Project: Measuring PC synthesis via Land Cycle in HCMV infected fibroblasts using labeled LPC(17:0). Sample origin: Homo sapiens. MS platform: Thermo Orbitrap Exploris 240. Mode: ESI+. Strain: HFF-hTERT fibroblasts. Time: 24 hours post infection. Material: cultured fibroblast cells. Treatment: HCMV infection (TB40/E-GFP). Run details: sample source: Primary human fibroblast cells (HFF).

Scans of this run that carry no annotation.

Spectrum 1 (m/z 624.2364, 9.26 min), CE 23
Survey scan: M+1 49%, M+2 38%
147.0793=225,179.8422=237,202.0775=1000,221.0845=275,257.1589=214,295.1025=297,300.2061=209,393.2425=205

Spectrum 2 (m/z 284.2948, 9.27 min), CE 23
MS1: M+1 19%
202.0775=13,284.2945=1000

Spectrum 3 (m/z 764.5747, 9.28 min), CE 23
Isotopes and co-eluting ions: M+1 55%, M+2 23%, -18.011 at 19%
85.1012=39,98.0009=26,102.1276=1000,157.8890=27,184.0736=47,189.8026=24,202.0779=84,203.0830=35
301.0016=28,500.3971=35,579.5289=41,607.3905=149,663.4523=222

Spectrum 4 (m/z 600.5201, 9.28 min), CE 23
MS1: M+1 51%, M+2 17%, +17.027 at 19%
66.0476=64,106.9407=56,202.0779=332,204.2365=59,205.0876=67,250.2526=1000,254.2573=65,294.9492=65
476.1325=60,532.0771=65,597.0303=66

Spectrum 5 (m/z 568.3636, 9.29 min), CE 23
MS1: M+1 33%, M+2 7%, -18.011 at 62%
70.0963=237,73.0945=274,111.1004=245,202.0775=1000,235.0560=235,253.8690=239,483.2722=287

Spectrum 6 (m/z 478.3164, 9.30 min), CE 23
50.8944=179,52.8138=174,53.5567=193,89.5305=179,103.2552=167,118.2525=179,202.0774=1000,314.7145=181

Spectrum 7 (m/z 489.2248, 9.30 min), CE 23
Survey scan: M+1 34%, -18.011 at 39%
103.8964=14,165.1428=13,202.0777=75,203.0812=15,224.2775=15,247.0191=12,294.2562=14,377.1876=24
433.2510=38,489.2252=1000

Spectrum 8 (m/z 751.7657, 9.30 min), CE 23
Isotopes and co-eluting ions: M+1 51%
83.9841=202,88.1122=626,92.0050=182,127.0010=194,191.0251=213,202.0776=1000,310.1428=200,371.9981=198
462.2721=189,591.5004=216,632.6341=786,704.8003=217

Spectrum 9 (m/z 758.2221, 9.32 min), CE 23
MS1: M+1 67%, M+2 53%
91.0578=26,102.1279=27,149.0450=94,166.8560=30,167.0555=97,184.0733=551,192.2405=26,202.0780=115
221.0841=146,225.0438=76,227.0222=38,239.0951=193,281.0509=301,295.1035=64,299.0617=1000,319.8096=24
341.0185=78,355.0701=412,359.0278=330,415.0368=429,429.0886=530,475.0042=42,501.3431=28,503.1075=517
672.6251=319,673.6300=162,698.6249=71,758.2234=65

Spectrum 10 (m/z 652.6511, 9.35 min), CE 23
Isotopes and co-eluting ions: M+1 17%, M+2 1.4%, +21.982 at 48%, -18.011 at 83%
75.0979=217,114.0756=236,114.8573=215,123.9933=222,131.8713=209,149.1506=199,181.8095=250,202.0780=1000
264.2704=206,265.2724=307,266.2761=319,302.1247=231,381.3869=208,481.4262=265,581.6626=234,635.6456=413

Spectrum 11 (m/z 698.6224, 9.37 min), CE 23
102.1278=1000,202.0780=502,221.0846=358,239.0946=433,295.1037=569,369.1223=419,509.4563=261

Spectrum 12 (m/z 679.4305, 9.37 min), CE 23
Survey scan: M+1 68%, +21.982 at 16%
87.0699=25,129.8716=22,184.2298=23,202.0770=113,264.2690=72,265.2720=86,266.2747=46,364.7040=23
511.2429=1000,567.3050=329,602.6383=27,623.3663=70

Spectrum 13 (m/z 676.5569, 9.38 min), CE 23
202.0773=15,252.2681=6,264.2686=241,265.2717=6,282.2796=16,326.2860=19,368.3897=6,614.6246=9
615.6274=5,640.6396=14,658.6483=70,676.5566=1000

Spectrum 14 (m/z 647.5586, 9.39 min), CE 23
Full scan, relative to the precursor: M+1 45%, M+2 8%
202.0777=8,647.5601=1000

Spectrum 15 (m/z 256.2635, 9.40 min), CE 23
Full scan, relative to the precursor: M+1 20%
256.1855=8,256.2632=1000

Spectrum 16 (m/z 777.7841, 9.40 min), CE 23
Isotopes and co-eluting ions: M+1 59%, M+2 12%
102.1278=1000,184.0737=275,202.0779=647,251.7214=150,264.2693=238,270.7826=137,303.1031=137,451.1400=174
480.7845=182,489.0876=172,527.8377=157,532.5669=164,601.0948=162,647.5623=212,658.6495=391,685.0693=188
731.5091=526

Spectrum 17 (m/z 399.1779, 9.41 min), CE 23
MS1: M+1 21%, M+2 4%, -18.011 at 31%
116.1070=11,134.1175=21,202.0776=15,380.3517=8,381.3566=8,399.1778=1000

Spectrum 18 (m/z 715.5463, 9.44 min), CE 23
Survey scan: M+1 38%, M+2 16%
90.9766=62,93.0539=31,116.9705=33,202.0779=176,267.2195=35,441.7465=32,647.5590=1000,715.5474=235

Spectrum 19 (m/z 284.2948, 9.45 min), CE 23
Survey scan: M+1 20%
202.0774=7,284.2946=1000

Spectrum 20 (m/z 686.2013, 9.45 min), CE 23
73.0465=67,174.9665=56,202.0778=240,221.0849=128,239.0946=88,267.2685=163,269.7207=53,299.0617=76
341.0186=63,355.0699=294,356.0705=151,357.0688=318,359.0285=262,360.0287=167,361.0249=238,429.0878=420
430.0900=334,431.0865=1000,491.0537=65,510.5670=52,643.5853=108,686.2037=179

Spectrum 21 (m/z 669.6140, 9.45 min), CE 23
83.9952=217,99.9997=239,132.1512=306,202.0777=719,233.0695=199,243.2320=204,318.0112=204,328.9516=226
329.2437=1000,453.3949=262,481.4259=484,509.4559=763,527.1481=228,615.4427=204

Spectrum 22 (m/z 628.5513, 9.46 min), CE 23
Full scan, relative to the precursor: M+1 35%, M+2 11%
146.8257=156,158.1373=196,195.2362=191,202.0776=1000,227.8182=189,253.9101=171,335.2111=215,523.0459=202

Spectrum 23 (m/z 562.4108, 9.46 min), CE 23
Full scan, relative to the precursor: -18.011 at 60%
129.8315=201,190.9191=188,202.0782=1000,357.8149=216,475.0071=271

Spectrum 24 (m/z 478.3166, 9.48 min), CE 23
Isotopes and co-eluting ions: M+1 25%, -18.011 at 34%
75.1076=174,98.0206=181,110.9914=173,178.8495=181,202.0776=1000,203.8964=148,416.6980=194,466.9780=187

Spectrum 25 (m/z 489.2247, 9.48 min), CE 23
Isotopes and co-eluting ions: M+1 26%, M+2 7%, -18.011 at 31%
202.0780=74,239.1238=13,260.8176=13,261.0334=15,264.3328=13,283.0676=13,377.1880=29,418.9929=18
433.2509=24,489.2253=1000

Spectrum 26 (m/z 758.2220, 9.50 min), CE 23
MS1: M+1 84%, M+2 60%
91.0574=30,111.1356=26,149.0450=96,167.0558=80,184.0732=496,202.0781=95,203.0808=24,221.0843=168
225.0429=122,239.0948=213,281.0511=322,286.9751=30,295.1023=33,299.0616=1000,320.1158=25,324.1374=28
341.0186=80,355.0697=449,359.0281=327,369.1235=32,407.1731=24,415.0367=453,423.9047=26,429.0885=601
503.1073=560,517.6158=28,569.2350=27,758.2188=47

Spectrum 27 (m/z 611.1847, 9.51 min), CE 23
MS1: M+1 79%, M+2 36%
99.0276=53,110.1283=55,127.0457=59,202.0776=306,221.0844=116,239.0952=96,276.8642=55,299.0615=137
300.0612=135,310.3087=60,355.0700=779,356.0703=1000,377.3734=55,381.6600=48,416.0376=94,490.0536=92
557.1727=66,611.1865=98

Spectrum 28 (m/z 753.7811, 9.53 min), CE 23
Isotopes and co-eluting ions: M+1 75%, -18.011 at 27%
99.1309=258,102.1278=710,119.9417=247,158.9182=206,168.7920=240,202.0779=1000,318.7000=208,344.4125=225
702.1675=206,712.0445=313

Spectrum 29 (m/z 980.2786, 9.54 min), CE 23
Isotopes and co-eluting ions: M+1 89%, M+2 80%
116.8923=42,131.8370=35,149.0451=125,164.8474=34,167.0553=84,202.0780=179,221.0843=222,225.0433=137
239.0947=348,281.0511=262,295.1031=94,299.0616=780,320.2835=34,341.0186=122,355.0701=1000,356.0688=44
359.0280=427,369.1244=70,415.0367=250,418.9960=45,420.0857=36,429.0886=932,430.0888=47,475.0068=40
503.1064=285,576.4274=33,709.8476=41

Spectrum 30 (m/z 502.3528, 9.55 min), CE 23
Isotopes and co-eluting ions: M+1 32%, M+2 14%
99.0847=234,149.0447=303,202.0775=1000,281.0512=323,299.0615=629,368.4203=268,415.0368=339,474.6837=291
